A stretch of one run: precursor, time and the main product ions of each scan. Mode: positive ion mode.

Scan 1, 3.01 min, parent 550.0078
115.961 / 355, 127.097 / 143, 133.061 / 147, 182.062 / 138, 194.066 / 125, 203.048 / 117, 225.214 / 199, 237.132 / 130, 255.201 / 117, 281.189 / 125, 295.165 / 143, 298.087 / 138, 309.153 / 125, 321.927 / 130, 337.111 / 160, 351.032 / 117, 355.062 / 117, 358.165 / 199, 392.657 / 134, 393.096 / 147, 399.155 / 195, 415.188 / 195, 416.216 / 199, 444.120 / 164, 450.090 / 117, 455.194 / 117, 477.120 / 190, 489.747 / 121, 496.830 / 147, 526.996 / 999, 527.500 / 411, 546.820 / 160, 547.270 / 169, 547.300 / 147, 548.237 / 260, 548.317 / 169

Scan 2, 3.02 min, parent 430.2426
124.120 / 341, 133.049 / 379, 135.043 / 341, 135.085 / 506, 136.108 / 341, 140.022 / 379, 161.104 / 417, 177.099 / 405, 184.074 / 354, 189.142 / 379, 192.066 / 455, 193.092 / 354, 199.064 / 468, 207.053 / 531, 216.121 / 999, 217.124 / 518, 240.130 / 455, 242.141 / 607, 255.102 / 354, 290.063 / 518, 295.158 / 354, 296.078 / 556, 303.193 / 518, 320.069 / 430, 366.069 / 354, 366.183 / 556, 368.148 / 367, 371.120 / 569, 372.213 / 442, 377.016 / 341, 387.149 / 392, 400.064 / 430, 411.097 / 417, 421.206 / 392, 428.134 / 354, 428.239 / 480

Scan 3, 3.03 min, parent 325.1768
91.052 / 47, 117.872 / 67, 124.074 / 41, 126.088 / 40, 131.044 / 46, 136.075 / 191, 144.096 / 43, 151.111 / 36, 155.085 / 34, 161.059 / 34, 161.099 / 41, 164.069 / 519, 165.049 / 41, 165.072 / 188, 171.114 / 37, 175.073 / 39, 182.080 / 999, 183.082 / 200, 201.095 / 36, 202.109 / 78, 218.142 / 36, 219.111 / 50, 224.092 / 41, 243.118 / 44, 254.153 / 36, 263.236 / 53, 290.149 / 36, 294.030 / 36, 297.086 / 63, 305.150 / 39, 306.062 / 56, 307.258 / 37, 309.207 / 56, 315.073 / 41, 323.077 / 36, 323.167 / 43

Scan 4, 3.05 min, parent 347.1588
85.029 / 939, 86.062 / 559, 94.031 / 559, 95.085 / 539, 107.048 / 520, 121.103 / 520, 132.085 / 520, 150.053 / 679, 158.104 / 639, 173.143 / 839, 182.068 / 639, 196.907 / 520, 204.065 / 999, 206.119 / 899, 208.105 / 539, 215.097 / 659, 217.137 / 520, 219.172 / 520, 253.134 / 559, 255.072 / 639, 264.063 / 719, 273.096 / 559, 276.120 / 520, 281.129 / 559, 289.904 / 619, 292.158 / 600, 293.191 / 999, 299.053 / 780, 299.198 / 639, 302.147 / 699, 306.149 / 719, 311.082 / 780, 313.182 / 579, 327.173 / 520, 329.721 / 539, 340.172 / 999

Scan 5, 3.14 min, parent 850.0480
165.051 / 102, 199.146 / 102, 221.957 / 158, 223.112 / 93, 246.918 / 111, 297.101 / 108, 302.106 / 96, 325.081 / 102, 396.270 / 90, 404.675 / 102, 439.111 / 99, 451.954 / 148, 480.156 / 93, 518.148 / 93, 528.730 / 99, 543.970 / 136, 550.690 / 121, 564.188 / 130, 570.101 / 99, 628.738 / 102, 675.973 / 220, 676.984 / 96, 682.216 / 105, 696.243 / 93, 703.201 / 99, 709.685 / 93, 729.226 / 133, 729.295 / 99, 777.722 / 102, 798.756 / 99, 807.937 / 155, 808.006 / 999, 808.998 / 114, 847.358 / 99, 847.853 / 93, 850.052 / 220

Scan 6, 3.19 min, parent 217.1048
121.060 / 44, 127.038 / 153, 132.942 / 41, 136.075 / 71, 137.990 / 60, 141.071 / 101, 141.164 / 49, 146.128 / 71, 150.962 / 74, 151.937 / 57, 158.052 / 120, 175.965 / 85, 178.042 / 82, 187.063 / 82, 188.097 / 68, 192.968 / 63, 193.124 / 118, 195.044 / 120, 196.056 / 148, 201.116 / 49, 202.023 / 57, 217.103 / 999

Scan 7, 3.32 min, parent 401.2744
100.111 / 410, 137.046 / 88, 140.971 / 97, 161.089 / 255, 175.119 / 91, 177.116 / 103, 187.149 / 97, 192.105 / 82, 192.143 / 85, 199.146 / 120, 213.193 / 677, 224.066 / 88, 233.032 / 85, 234.145 / 290, 241.191 / 999, 242.193 / 243, 244.089 / 100, 263.068 / 94, 267.158 / 85, 272.107 / 120, 282.183 / 100, 285.104 / 100, 285.226 / 85, 288.160 / 91, 296.101 / 85, 297.087 / 120, 312.228 / 243, 334.188 / 91, 363.224 / 129, 381.309 / 173, 382.690 / 97, 383.248 / 117, 389.741 / 117, 399.158 / 117, 399.198 / 144, 401.279 / 677

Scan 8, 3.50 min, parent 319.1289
134.062 / 120, 159.092 / 157, 162.077 / 152, 166.051 / 143, 182.010 / 152, 183.780 / 189, 184.112 / 152, 186.087 / 120, 188.070 / 483, 189.124 / 120, 194.083 / 138, 197.129 / 120, 204.099 / 124, 205.132 / 134, 214.087 / 235, 227.122 / 134, 228.099 / 276, 241.089 / 235, 244.756 / 124, 255.114 / 110, 256.096 / 999, 257.099 / 226, 258.111 / 110, 260.064 / 124, 261.010 / 110, 263.126 / 124, 270.972 / 120, 272.140 / 106, 274.101 / 143, 275.094 / 189, 279.170 / 170, 283.114 / 110, 284.094 / 414, 286.127 / 110, 302.097 / 700, 319.131 / 608

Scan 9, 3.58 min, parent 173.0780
84.079 / 93, 114.094 / 60, 126.066 / 70, 128.986 / 63, 129.989 / 56, 130.987 / 73, 131.929 / 63, 149.947 / 242, 150.010 / 256, 150.966 / 100, 154.971 / 80, 155.102 / 106, 173.078 / 999

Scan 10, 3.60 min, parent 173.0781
113.850 / 102, 118.091 / 83, 131.925 / 106, 131.999 / 49, 132.958 / 98, 149.027 / 117, 150.011 / 162, 150.964 / 136, 154.096 / 121, 155.977 / 98, 167.015 / 109, 168.980 / 102, 171.003 / 75, 173.077 / 999

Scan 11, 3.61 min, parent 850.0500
85.029 / 66, 116.076 / 68, 131.071 / 76, 155.089 / 106, 171.117 / 68, 222.048 / 66, 233.166 / 90, 263.095 / 71, 283.095 / 71, 287.079 / 78, 288.161 / 66, 304.057 / 73, 324.087 / 73, 367.229 / 73, 370.153 / 66, 420.265 / 76, 450.500 / 76, 464.279 / 85, 481.920 / 66, 535.821 / 78, 563.979 / 139, 564.810 / 87, 578.195 / 102, 635.646 / 76, 645.255 / 71, 653.194 / 76, 675.974 / 161, 694.728 / 73, 732.259 / 68, 807.892 / 104, 808.001 / 999, 809.008 / 198, 841.945 / 68, 846.425 / 85, 847.464 / 76, 850.054 / 234

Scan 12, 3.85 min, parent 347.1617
81.068 / 57, 91.052 / 64, 99.079 / 69, 120.044 / 71, 161.096 / 57, 163.026 / 57, 173.121 / 88, 183.093 / 69, 193.031 / 66, 193.068 / 59, 195.073 / 144, 199.125 / 121, 212.095 / 175, 213.106 / 104, 214.112 / 104, 216.069 / 73, 221.087 / 66, 227.081 / 130, 227.117 / 327, 236.089 / 62, 237.123 / 88, 240.094 / 123, 254.201 / 62, 255.110 / 999, 256.116 / 260, 257.131 / 83, 268.086 / 71, 273.105 / 71, 283.100 / 206, 294.026 / 59, 301.115 / 729, 302.123 / 182, 303.127 / 69, 303.188 / 142, 304.100 / 62, 329.214 / 159

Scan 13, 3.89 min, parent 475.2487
85.028 / 299, 109.071 / 131, 127.109 / 109, 142.945 / 124, 161.129 / 113, 164.037 / 193, 165.044 / 160, 173.132 / 117, 184.064 / 135, 184.117 / 113, 203.147 / 106, 204.175 / 106, 225.007 / 102, 243.088 / 113, 251.149 / 124, 253.185 / 131, 259.111 / 102, 260.090 / 124, 265.152 / 128, 271.209 / 171, 280.063 / 106, 288.082 / 128, 288.163 / 128, 299.222 / 135, 325.254 / 135, 385.282 / 139, 409.127 / 135, 409.169 / 109, 435.253 / 106, 437.312 / 131, 458.236 / 106, 464.146 / 117, 467.208 / 109, 473.259 / 186, 473.527 / 109, 475.249 / 999

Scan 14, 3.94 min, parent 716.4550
86.096 / 134, 120.079 / 89, 164.067 / 72, 187.097 / 81, 187.144 / 930, 188.148 / 72, 215.138 / 472, 228.129 / 81, 287.178 / 96, 304.669 / 74, 315.169 / 69, 323.168 / 115, 326.174 / 81, 328.225 / 302, 343.244 / 120, 353.220 / 137, 359.191 / 84, 370.240 / 72, 385.247 / 168, 415.320 / 74, 427.285 / 77, 454.268 / 196, 472.279 / 69, 487.167 / 81, 493.303 / 91, 497.234 / 79, 537.162 / 96, 548.103 / 93, 557.024 / 101, 567.349 / 288, 600.247 / 74, 617.848 / 84, 680.402 / 69, 687.303 / 72, 712.917 / 67, 716.451 / 999

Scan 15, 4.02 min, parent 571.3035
120.993 / 49, 122.025 / 80, 130.053 / 77, 135.041 / 46, 148.047 / 46, 159.111 / 65, 164.033 / 52, 180.098 / 54, 199.072 / 60, 228.097 / 70, 245.065 / 52, 287.107 / 51, 287.138 / 49, 297.095 / 51, 305.123 / 60, 307.145 / 60, 326.083 / 49, 331.186 / 85, 355.082 / 52, 357.199 / 51, 359.973 / 55, 378.291 / 52, 406.261 / 46, 470.202 / 68, 497.145 / 65, 515.337 / 55, 522.237 / 49, 545.268 / 55, 552.386 / 59, 554.257 / 54, 568.335 / 68, 568.954 / 83, 569.230 / 112, 569.285 / 443, 569.764 / 54, 571.307 / 999

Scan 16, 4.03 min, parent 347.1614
107.084 / 76, 147.115 / 87, 152.060 / 89, 159.114 / 76, 167.045 / 54, 168.079 / 87, 171.111 / 51, 198.081 / 57, 201.099 / 51, 202.111 / 51, 212.095 / 52, 224.068 / 73, 226.070 / 95, 227.073 / 51, 227.114 / 185, 239.082 / 151, 240.090 / 124, 241.098 / 647, 242.094 / 78, 255.112 / 368, 256.116 / 78, 265.100 / 52, 281.044 / 65, 283.107 / 698, 284.122 / 82, 285.118 / 67, 301.117 / 999, 302.119 / 266, 303.132 / 174, 309.265 / 57, 325.149 / 68, 325.661 / 67, 328.242 / 55, 328.692 / 70, 329.207 / 119, 331.221 / 60

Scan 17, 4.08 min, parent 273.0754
98.067 / 88, 104.051 / 56, 107.047 / 200, 121.063 / 34, 123.043 / 487, 132.958 / 37, 134.040 / 49, 144.061 / 46, 147.045 / 80, 149.011 / 83, 151.040 / 51, 152.065 / 107, 153.020 / 71, 154.013 / 49, 170.063 / 32, 171.093 / 97, 173.100 / 54, 174.034 / 46, 179.034 / 183, 183.117 / 80, 185.136 / 71, 196.096 / 54, 213.043 / 49, 215.069 / 46, 223.113 / 56, 225.059 / 76, 225.112 / 51, 226.061 / 56, 227.071 / 339, 228.166 / 73, 233.126 / 56, 237.052 / 71, 245.092 / 154, 248.002 / 49, 255.066 / 144, 273.076 / 999

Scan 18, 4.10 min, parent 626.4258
115.085 / 55, 126.092 / 45, 139.111 / 51, 156.072 / 41, 172.149 / 48, 177.057 / 51, 177.096 / 46, 185.127 / 96, 216.132 / 91, 227.182 / 48, 228.170 / 48, 248.110 / 40, 253.187 / 66, 265.028 / 38, 293.114 / 40, 299.137 / 38, 311.209 / 121, 313.255 / 52, 329.205 / 40, 369.253 / 54, 399.250 / 41, 400.250 / 41, 412.268 / 38, 433.236 / 57, 446.257 / 38, 483.191 / 46, 495.366 / 40, 496.310 / 51, 513.359 / 68, 539.136 / 45, 566.676 / 52, 605.817 / 43, 608.411 / 82, 609.324 / 43, 623.031 / 129, 626.421 / 999

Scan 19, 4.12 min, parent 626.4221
142.945 / 70, 163.108 / 65, 167.084 / 61, 177.089 / 100, 185.129 / 100, 191.049 / 70, 193.114 / 74, 199.181 / 157, 215.144 / 65, 216.133 / 59, 238.145 / 70, 243.116 / 70, 279.126 / 61, 286.176 / 61, 301.143 / 94, 305.172 / 70, 359.219 / 74, 360.059 / 65, 362.093 / 61, 399.250 / 65, 400.254 / 59, 443.044 / 74, 484.074 / 59, 495.328 / 142, 496.333 / 72, 529.005 / 74, 529.640 / 76, 540.701 / 89, 572.266 / 61, 598.425 / 70, 601.327 / 61, 607.831 / 72, 608.417 / 124, 623.009 / 94, 623.297 / 89, 626.423 / 999

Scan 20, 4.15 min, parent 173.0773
87.044 / 78, 103.054 / 78, 115.069 / 156, 125.964 / 90, 131.931 / 99, 149.938 / 86, 150.014 / 156, 155.038 / 119, 161.087 / 156, 167.017 / 90, 173.077 / 999

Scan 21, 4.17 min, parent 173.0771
80.991 / 114, 121.007 / 69, 128.051 / 79, 131.932 / 292, 131.999 / 119, 150.014 / 89, 161.071 / 129, 167.014 / 163, 173.078 / 999

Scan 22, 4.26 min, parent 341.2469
81.071 / 338, 93.071 / 338, 105.066 / 295, 109.099 / 309, 121.101 / 999, 124.076 / 408, 129.055 / 338, 130.077 / 549, 135.115 / 394, 145.049 / 338, 147.116 / 366, 154.981 / 309, 159.115 / 549, 161.125 / 788, 163.073 / 661, 171.114 / 408, 173.134 / 408, 177.091 / 408, 177.122 / 450, 179.029 / 422, 185.075 / 422, 185.138 / 338, 186.994 / 295, 189.160 / 408, 193.087 / 352, 205.125 / 338, 225.160 / 577, 261.125 / 422, 286.185 / 408, 304.018 / 366, 316.666 / 366, 317.662 / 338, 321.240 / 380, 339.154 / 549, 339.184 / 323, 339.238 / 605

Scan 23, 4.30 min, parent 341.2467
86.097 / 75, 93.070 / 180, 105.071 / 127, 107.085 / 107, 133.103 / 160, 135.116 / 72, 145.103 / 87, 159.118 / 92, 171.115 / 122, 181.108 / 77, 185.126 / 100, 188.155 / 97, 195.108 / 72, 195.133 / 122, 213.164 / 225, 218.887 / 112, 220.097 / 72, 226.859 / 75, 227.007 / 90, 227.176 / 122, 249.101 / 82, 253.189 / 70, 254.127 / 85, 260.069 / 85, 262.197 / 75, 271.174 / 112, 275.201 / 97, 282.237 / 80, 295.125 / 75, 303.171 / 70, 305.220 / 117, 306.247 / 70, 320.162 / 85, 323.239 / 95, 330.113 / 72, 341.244 / 999

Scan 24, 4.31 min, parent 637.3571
224.128 / 66, 269.119 / 72, 283.140 / 98, 299.138 / 420, 300.142 / 136, 313.149 / 82, 334.191 / 73, 346.195 / 147, 358.148 / 234, 359.161 / 377, 379.186 / 95, 387.135 / 127, 387.191 / 771, 388.197 / 223, 405.196 / 64, 420.220 / 82, 421.239 / 113, 464.218 / 283, 465.225 / 180, 466.232 / 999, 467.198 / 72, 467.243 / 206, 485.223 / 70, 510.265 / 95, 511.260 / 99, 512.277 / 160, 513.281 / 393, 514.287 / 165, 589.298 / 240, 590.300 / 321, 591.258 / 92, 591.319 / 843, 592.320 / 163, 634.419 / 73, 635.347 / 368, 637.349 / 393

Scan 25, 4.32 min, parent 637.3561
94.099 / 86, 164.068 / 217, 206.062 / 76, 299.142 / 519, 301.108 / 76, 309.078 / 118, 333.180 / 82, 334.191 / 82, 346.196 / 164, 348.217 / 101, 358.151 / 324, 359.166 / 326, 360.168 / 93, 381.704 / 74, 387.191 / 915, 388.196 / 145, 421.238 / 111, 465.226 / 160, 466.182 / 114, 466.233 / 999, 467.238 / 229, 484.237 / 90, 510.257 / 139, 511.278 / 105, 512.275 / 282, 513.287 / 349, 514.288 / 183, 589.302 / 124, 590.307 / 183, 591.322 / 854, 592.321 / 290, 593.321 / 97, 634.336 / 172, 634.398 / 80, 635.339 / 307, 637.361 / 391

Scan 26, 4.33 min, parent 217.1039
98.975 / 90, 111.116 / 103, 116.986 / 56, 132.954 / 51, 136.117 / 99, 150.968 / 120, 151.938 / 94, 158.014 / 86, 168.977 / 99, 210.987 / 86, 217.103 / 999

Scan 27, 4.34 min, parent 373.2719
80.017 / 92, 101.064 / 95, 114.071 / 92, 119.086 / 131, 123.114 / 87, 137.093 / 92, 147.117 / 220, 159.117 / 167, 168.069 / 89, 181.101 / 103, 193.119 / 156, 199.146 / 148, 211.151 / 167, 213.161 / 165, 217.160 / 92, 229.149 / 126, 236.036 / 89, 244.172 / 89, 245.160 / 271, 247.164 / 156, 249.100 / 103, 253.196 / 89, 262.196 / 117, 271.202 / 145, 277.092 / 134, 295.684 / 98, 302.147 / 92, 335.866 / 95, 337.245 / 112, 344.693 / 89, 355.231 / 114, 355.265 / 393, 356.261 / 109, 358.190 / 89, 371.249 / 134, 373.275 / 999

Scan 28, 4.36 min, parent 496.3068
101.058 / 144, 107.087 / 135, 129.979 / 139, 131.084 / 149, 168.067 / 135, 169.096 / 135, 184.075 / 183, 184.094 / 144, 191.138 / 168, 194.050 / 187, 223.160 / 154, 225.024 / 216, 253.195 / 178, 258.075 / 154, 293.202 / 135, 317.066 / 331, 323.147 / 230, 330.069 / 139, 336.239 / 154, 353.249 / 168, 379.285 / 154, 396.285 / 187, 414.302 / 322, 421.303 / 149, 426.246 / 139, 431.099 / 154, 431.260 / 144, 432.308 / 380, 447.918 / 135, 455.274 / 139, 458.282 / 173, 477.284 / 269, 478.229 / 149, 478.295 / 303, 486.180 / 178, 496.309 / 999

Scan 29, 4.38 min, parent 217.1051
98.972 / 96, 171.091 / 101, 184.041 / 124, 184.785 / 197, 198.187 / 147, 199.126 / 147, 206.066 / 137, 217.108 / 999

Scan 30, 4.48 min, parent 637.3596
164.073 / 102, 168.023 / 85, 198.119 / 116, 207.183 / 92, 208.109 / 87, 210.121 / 97, 226.115 / 85, 271.109 / 175, 271.146 / 90, 285.164 / 138, 299.132 / 213, 335.204 / 223, 343.163 / 289, 344.173 / 107, 345.173 / 155, 348.202 / 162, 387.200 / 148, 388.191 / 95, 395.219 / 95, 406.793 / 90, 438.212 / 167, 439.197 / 109, 448.397 / 95, 466.235 / 761, 467.238 / 779, 468.252 / 701, 469.258 / 320, 513.292 / 109, 523.298 / 97, 591.321 / 999, 592.261 / 129, 592.314 / 310, 593.329 / 461, 594.342 / 95, 595.247 / 92, 637.359 / 817

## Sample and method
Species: Mus musculus
Acquired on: maXis
Study: CalTech murine model autism study
Keywords: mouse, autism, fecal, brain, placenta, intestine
